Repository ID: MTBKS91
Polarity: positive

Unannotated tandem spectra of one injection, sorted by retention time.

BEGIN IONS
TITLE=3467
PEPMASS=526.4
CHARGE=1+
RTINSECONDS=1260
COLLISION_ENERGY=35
509.0 52
327.1 100
END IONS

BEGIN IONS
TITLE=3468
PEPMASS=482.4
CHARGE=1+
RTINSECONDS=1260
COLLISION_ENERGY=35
465.0 100
283.2 74
END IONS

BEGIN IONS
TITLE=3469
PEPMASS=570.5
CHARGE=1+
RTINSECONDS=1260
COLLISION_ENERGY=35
553.1 30
371.2 100
END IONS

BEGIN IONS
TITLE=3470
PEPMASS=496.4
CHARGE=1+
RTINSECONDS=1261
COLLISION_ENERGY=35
479.0 100
297.2 3
283.3 94
END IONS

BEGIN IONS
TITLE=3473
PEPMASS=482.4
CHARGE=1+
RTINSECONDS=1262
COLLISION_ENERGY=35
465.0 100
283.2 84
END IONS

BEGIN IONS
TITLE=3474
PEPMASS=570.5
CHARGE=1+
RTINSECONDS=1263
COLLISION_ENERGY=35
553.1 30
371.2 100
177.1 3
END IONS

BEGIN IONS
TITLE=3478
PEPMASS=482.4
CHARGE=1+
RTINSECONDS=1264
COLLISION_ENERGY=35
465.0 100
283.1 82
END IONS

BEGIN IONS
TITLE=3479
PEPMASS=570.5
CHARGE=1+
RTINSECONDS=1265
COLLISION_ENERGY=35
553.1 27
371.2 100
END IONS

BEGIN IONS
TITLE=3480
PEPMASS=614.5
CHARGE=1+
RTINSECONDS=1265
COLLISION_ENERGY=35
597.2 19
596.6 6
415.2 100
END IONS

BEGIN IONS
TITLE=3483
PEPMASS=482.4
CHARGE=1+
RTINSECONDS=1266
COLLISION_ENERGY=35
465.1 100
464.4 12
283.2 93
END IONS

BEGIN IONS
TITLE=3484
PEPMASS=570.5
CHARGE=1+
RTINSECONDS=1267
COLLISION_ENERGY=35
553.1 25
552.5 4
541.5 4
371.1 100
177.1 3
END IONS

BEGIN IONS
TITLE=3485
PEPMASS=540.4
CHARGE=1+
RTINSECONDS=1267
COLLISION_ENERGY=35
523.0 50
327.2 100
END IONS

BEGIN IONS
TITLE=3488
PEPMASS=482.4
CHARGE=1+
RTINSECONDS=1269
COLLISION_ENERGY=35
465.0 100
283.2 74
END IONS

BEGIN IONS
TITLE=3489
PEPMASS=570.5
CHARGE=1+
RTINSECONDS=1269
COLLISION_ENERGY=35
553.3 17
552.7 8
371.2 100
END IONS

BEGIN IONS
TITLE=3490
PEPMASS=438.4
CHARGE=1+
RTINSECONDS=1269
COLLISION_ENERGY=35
421.0 100
239.2 28
END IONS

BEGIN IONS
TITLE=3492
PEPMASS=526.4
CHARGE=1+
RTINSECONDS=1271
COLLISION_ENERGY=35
509.0 53
327.1 100
END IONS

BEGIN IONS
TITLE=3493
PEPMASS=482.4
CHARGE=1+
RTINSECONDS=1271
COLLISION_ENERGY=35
465.1 100
283.2 87
END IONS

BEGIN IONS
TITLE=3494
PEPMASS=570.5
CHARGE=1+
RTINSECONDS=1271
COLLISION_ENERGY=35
553.1 30
541.6 5
371.2 100
END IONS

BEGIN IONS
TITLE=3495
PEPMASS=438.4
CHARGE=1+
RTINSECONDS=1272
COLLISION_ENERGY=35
421.0 100
239.2 27
END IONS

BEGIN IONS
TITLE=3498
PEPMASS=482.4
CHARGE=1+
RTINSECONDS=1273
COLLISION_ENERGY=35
465.2 100
464.5 13
283.2 95
END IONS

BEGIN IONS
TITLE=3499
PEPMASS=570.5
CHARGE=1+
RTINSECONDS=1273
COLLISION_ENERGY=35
553.1 32
371.3 100
END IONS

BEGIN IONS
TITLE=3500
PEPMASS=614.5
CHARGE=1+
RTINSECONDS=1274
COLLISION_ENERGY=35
597.0 23
415.2 100
371.3 3
END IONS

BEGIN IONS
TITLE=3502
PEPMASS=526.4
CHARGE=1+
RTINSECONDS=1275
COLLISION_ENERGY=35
509.1 49
327.2 100
END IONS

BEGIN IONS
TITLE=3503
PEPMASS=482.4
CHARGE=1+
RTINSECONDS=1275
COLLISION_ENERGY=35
465.0 100
283.2 84
END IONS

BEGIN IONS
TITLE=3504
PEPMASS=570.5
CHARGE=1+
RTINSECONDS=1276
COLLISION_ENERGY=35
553.1 31
371.2 100
END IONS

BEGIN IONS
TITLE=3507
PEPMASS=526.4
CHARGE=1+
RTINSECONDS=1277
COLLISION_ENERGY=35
509.0 51
327.2 100
END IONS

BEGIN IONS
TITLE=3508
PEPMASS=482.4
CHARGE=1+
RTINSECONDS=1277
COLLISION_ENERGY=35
465.0 100
283.2 80
END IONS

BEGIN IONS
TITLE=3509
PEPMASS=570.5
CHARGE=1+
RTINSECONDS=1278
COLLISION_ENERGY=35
553.2 24
552.5 5
541.7 3
371.2 100
END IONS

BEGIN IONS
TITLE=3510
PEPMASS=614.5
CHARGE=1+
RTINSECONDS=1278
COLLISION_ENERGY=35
597.1 20
415.2 100
END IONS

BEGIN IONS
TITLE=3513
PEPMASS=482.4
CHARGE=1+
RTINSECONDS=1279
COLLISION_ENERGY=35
465.0 100
283.1 78
END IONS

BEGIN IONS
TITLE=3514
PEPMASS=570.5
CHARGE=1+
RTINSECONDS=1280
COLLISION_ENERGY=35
553.0 28
541.6 4
371.2 100
END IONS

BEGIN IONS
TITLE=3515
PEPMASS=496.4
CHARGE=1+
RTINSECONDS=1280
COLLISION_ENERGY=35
479.1 100
478.5 14
297.2 4
283.2 99
END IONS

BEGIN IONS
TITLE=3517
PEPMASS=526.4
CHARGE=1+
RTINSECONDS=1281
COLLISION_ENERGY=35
509.0 54
327.2 100
END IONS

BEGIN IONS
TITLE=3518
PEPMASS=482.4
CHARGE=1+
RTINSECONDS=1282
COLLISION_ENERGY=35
465.0 100
283.2 84
END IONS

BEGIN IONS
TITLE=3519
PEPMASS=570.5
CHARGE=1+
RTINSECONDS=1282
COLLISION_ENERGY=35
553.0 30
371.2 100
END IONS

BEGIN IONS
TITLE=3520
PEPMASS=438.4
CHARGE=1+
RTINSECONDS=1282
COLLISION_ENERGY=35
421.0 100
239.2 30
END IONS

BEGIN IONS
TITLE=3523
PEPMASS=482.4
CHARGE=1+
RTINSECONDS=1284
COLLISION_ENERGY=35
465.0 100
283.2 81
END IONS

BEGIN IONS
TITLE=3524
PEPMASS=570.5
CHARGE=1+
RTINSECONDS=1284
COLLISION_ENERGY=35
553.0 27
541.7 5
371.2 100
END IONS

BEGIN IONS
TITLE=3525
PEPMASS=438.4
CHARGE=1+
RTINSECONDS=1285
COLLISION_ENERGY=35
421.0 100
239.2 32
END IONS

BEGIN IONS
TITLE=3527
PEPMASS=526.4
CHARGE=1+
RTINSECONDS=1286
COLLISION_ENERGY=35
509.1 53
327.2 100
END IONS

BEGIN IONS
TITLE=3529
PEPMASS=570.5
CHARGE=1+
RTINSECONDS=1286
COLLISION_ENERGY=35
553.1 34
541.6 3
371.2 100
END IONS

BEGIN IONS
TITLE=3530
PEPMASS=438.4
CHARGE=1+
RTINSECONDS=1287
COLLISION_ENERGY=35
421.0 100
239.1 27
END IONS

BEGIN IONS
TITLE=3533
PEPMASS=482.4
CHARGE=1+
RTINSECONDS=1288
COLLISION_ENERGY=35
465.2 100
464.5 13
283.2 96
END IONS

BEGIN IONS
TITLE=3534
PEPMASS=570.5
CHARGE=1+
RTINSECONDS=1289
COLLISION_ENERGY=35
553.0 26
371.2 100
END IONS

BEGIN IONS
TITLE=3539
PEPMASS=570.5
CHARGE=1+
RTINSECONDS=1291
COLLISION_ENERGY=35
553.2 24
552.5 4
371.2 100
END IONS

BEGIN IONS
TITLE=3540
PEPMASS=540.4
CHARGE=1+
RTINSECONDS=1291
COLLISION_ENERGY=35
523.1 43
522.4 6
327.2 100
END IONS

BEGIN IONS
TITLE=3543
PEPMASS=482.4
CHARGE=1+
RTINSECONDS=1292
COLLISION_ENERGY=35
465.0 100
283.1 76
END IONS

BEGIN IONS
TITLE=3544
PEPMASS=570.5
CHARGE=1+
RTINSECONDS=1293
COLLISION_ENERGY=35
553.2 24
552.5 4
371.2 100
END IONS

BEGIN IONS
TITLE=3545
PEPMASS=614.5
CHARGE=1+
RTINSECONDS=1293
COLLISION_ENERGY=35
597.1 25
415.1 100
327.2 3
END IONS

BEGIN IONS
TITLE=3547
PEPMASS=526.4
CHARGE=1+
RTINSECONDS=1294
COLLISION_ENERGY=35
509.0 45
327.2 100
END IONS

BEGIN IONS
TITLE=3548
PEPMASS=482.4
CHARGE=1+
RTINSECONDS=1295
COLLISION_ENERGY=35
465.1 100
283.3 79
END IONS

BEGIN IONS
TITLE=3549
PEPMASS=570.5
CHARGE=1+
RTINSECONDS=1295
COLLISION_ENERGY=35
553.0 27
541.6 4
371.2 100
END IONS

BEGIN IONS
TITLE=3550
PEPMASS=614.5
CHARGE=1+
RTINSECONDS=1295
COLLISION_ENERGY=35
597.1 25
415.3 100
414.7 10
END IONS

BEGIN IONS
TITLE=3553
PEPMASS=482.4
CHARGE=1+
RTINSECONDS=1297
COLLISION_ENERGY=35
465.0 100
464.4 7
283.1 84
END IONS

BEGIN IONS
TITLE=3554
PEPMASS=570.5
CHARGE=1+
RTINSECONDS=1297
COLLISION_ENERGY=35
553.0 33
541.6 4
371.2 100
END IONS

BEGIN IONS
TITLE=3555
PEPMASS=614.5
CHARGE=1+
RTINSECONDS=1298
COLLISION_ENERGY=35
597.1 22
596.5 4
415.3 100
221.1 3
END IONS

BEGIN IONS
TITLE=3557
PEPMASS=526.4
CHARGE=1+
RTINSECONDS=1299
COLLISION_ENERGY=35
509.1 51
327.2 100
END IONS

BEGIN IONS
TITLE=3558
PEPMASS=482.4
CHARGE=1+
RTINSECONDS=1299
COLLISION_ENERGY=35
465.0 100
283.2 80
END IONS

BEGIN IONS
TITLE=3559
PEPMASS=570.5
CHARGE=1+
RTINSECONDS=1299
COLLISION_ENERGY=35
553.0 26
541.5 3
371.2 100
END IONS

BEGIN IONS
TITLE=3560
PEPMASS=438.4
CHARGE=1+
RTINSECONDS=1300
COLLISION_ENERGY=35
421.0 100
239.1 30
END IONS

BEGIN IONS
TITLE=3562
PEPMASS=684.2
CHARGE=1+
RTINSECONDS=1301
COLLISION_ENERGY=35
445.0 4
429.0 100
358.7 4
355.1 16
341.0 39
281.1 3
267.1 4
END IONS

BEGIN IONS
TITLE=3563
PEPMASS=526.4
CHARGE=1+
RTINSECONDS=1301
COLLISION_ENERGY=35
509.0 55
327.2 100
END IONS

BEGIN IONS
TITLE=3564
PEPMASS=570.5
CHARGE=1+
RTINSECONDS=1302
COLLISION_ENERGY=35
553.0 30
541.6 4
371.1 100
END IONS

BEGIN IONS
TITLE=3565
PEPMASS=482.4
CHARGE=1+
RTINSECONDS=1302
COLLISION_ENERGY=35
465.0 100
283.2 77
END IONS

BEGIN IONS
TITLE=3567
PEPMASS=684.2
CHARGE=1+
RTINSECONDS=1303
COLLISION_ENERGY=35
429.0 100
355.2 16
341.1 38
325.1 3
281.1 3
267.1 4
END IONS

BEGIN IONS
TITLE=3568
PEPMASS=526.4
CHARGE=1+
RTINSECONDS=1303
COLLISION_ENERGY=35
509.0 52
327.3 100
END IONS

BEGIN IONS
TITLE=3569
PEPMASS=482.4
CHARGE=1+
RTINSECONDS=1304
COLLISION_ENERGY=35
465.0 100
464.4 6
283.2 80
END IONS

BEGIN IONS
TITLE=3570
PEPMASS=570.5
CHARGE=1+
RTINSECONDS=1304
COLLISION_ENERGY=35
553.0 27
371.2 100
END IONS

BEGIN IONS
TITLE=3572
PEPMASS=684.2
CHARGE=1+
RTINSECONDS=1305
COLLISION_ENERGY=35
444.9 3
429.0 100
355.1 15
341.1 36
325.1 3
267.1 4
END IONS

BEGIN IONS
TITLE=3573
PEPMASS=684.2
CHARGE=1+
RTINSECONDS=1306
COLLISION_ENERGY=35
430.0 89
429.0 100
356.0 11
355.1 20
342.0 30
341.1 42
325.0 4
281.0 4
267.0 5
251.1 4
END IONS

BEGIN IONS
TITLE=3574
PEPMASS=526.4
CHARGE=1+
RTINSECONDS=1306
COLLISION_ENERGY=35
509.1 51
327.2 100
END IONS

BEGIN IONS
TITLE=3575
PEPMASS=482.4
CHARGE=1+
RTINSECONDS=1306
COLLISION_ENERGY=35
465.0 100
283.1 87
END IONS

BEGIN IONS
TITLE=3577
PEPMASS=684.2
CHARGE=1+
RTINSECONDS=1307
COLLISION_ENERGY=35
429.0 100
355.0 17
341.0 38
325.2 4
281.1 3
267.0 4
END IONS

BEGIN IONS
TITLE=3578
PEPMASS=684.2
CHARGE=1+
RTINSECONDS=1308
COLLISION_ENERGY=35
444.9 4
430.0 76
429.0 100
356.1 11
355.1 19
342.0 24
341.1 39
281.1 3
267.1 4
END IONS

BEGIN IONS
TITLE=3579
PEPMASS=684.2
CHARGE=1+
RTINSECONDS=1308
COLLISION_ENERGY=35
431.0 87
430.0 100
429.0 82
357.1 12
356.1 16
355.1 17
343.2 23
342.1 28
341.1 37
267.1 5
END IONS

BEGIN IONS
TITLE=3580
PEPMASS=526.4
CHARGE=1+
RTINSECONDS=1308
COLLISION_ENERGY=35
509.1 55
327.3 100
END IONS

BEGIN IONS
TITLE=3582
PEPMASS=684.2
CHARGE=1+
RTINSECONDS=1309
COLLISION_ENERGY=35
429.0 100
358.6 3
355.2 17
341.1 38
325.2 4
281.2 3
267.1 4
END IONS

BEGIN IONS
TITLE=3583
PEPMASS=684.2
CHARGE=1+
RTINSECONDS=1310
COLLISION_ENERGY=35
430.1 71
429.0 100
358.6 4
356.1 10
355.1 19
342.2 22
341.1 41
325.1 3
281.2 3
267.0 5
END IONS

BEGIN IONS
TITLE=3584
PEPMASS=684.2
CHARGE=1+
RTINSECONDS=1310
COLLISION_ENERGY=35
431.0 74
430.0 100
429.0 77
357.0 12
356.1 13
355.2 20
343.1 23
342.1 28
341.1 40
267.1 5
END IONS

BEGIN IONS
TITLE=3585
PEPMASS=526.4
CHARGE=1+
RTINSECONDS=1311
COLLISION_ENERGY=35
509.0 52
327.2 100
END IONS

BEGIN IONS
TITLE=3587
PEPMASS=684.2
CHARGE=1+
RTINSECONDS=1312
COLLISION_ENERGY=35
445.0 3
429.0 100
355.1 16
341.1 39
325.1 4
267.2 4
END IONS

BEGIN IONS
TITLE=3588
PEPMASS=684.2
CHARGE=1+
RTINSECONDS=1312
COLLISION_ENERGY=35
430.0 69
429.0 100
356.1 11
355.1 17
342.1 21
341.0 37
325.1 3
281.1 3
267.1 4
END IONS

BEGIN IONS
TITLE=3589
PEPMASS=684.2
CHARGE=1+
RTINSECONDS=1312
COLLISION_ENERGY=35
431.0 72
430.1 100
429.0 75
357.0 9
356.1 14
355.1 17
343.1 25
342.1 31
341.1 35
267.1 6
END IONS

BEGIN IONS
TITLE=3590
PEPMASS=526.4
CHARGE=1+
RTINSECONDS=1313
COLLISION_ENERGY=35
509.0 55
327.2 100
END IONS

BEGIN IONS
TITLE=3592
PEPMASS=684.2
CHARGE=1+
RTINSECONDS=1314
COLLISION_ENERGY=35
429.0 100
355.1 16
341.1 38
325.1 3
267.2 3
END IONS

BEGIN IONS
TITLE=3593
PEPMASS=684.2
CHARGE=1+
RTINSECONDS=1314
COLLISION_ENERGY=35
430.0 72
429.0 100
358.6 3
356.1 10
355.1 18
342.0 22
341.1 39
281.1 3
267.0 5
251.0 3
END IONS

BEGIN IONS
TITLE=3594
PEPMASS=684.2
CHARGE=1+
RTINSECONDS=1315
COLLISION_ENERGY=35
431.0 78
430.0 100
429.0 72
357.1 11
356.1 15
355.1 16
343.2 22
342.1 27
341.1 39
267.1 6
END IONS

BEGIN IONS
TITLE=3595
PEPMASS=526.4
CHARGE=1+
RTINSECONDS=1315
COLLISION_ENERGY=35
509.0 56
327.2 100
END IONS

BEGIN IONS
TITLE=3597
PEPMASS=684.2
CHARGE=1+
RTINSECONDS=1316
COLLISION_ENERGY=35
428.9 100
355.0 17
341.0 37
325.1 3
267.2 4
END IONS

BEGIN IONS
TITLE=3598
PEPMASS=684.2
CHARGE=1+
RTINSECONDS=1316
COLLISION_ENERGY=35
444.9 4
430.0 66
429.0 100
358.7 4
356.2 10
355.1 17
342.2 20
341.0 40
281.1 4
267.0 5
END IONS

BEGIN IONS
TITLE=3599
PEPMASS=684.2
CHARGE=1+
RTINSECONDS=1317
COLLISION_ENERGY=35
431.1 84
430.0 100
429.1 77
357.1 9
356.1 16
355.1 15
343.1 24
342.1 27
341.0 39
267.1 7
END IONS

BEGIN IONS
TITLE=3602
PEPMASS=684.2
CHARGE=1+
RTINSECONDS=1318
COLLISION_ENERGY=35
444.9 3
429.0 100
355.1 16
341.0 39
325.1 4
281.1 3
267.1 4
END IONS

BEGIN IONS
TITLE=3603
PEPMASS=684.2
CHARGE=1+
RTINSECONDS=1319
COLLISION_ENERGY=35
444.9 4
430.0 66
429.0 100
356.1 9
355.0 15
342.0 21
341.1 38
281.1 3
267.1 4
251.1 3
END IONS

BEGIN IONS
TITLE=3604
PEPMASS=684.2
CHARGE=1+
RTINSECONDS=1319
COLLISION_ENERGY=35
431.1 72
430.0 100
429.0 75
357.1 12
356.1 14
355.1 14
343.1 26
342.1 30
341.1 35
267.1 6
END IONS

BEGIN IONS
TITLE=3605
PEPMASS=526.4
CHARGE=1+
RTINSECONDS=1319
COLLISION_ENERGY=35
509.0 50
327.2 100
END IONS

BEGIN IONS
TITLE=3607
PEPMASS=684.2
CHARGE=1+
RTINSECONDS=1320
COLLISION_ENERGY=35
429.0 100
355.1 16
341.1 40
325.1 3
267.1 4
END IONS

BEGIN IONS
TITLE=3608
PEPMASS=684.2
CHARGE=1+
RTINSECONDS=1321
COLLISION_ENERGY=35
444.9 4
430.0 81
429.0 100
358.7 4
356.2 11
355.1 21
342.1 26
341.0 42
325.1 4
267.1 6
END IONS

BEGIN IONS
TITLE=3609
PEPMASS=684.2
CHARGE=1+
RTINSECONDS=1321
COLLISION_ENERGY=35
431.0 90
430.0 100
429.0 79
357.1 11
356.1 14
355.1 17
343.1 27
342.1 29
341.0 41
267.0 7
END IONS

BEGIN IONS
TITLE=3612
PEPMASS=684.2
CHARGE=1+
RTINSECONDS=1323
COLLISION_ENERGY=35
428.9 100
355.0 16
341.0 39
325.0 3
267.2 3
END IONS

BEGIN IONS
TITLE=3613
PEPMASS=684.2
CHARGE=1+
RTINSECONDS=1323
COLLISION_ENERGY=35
430.0 89
429.0 100
356.0 13
355.1 19
342.0 27
341.1 43
325.1 5
267.0 5
251.0 3
221.1 3
END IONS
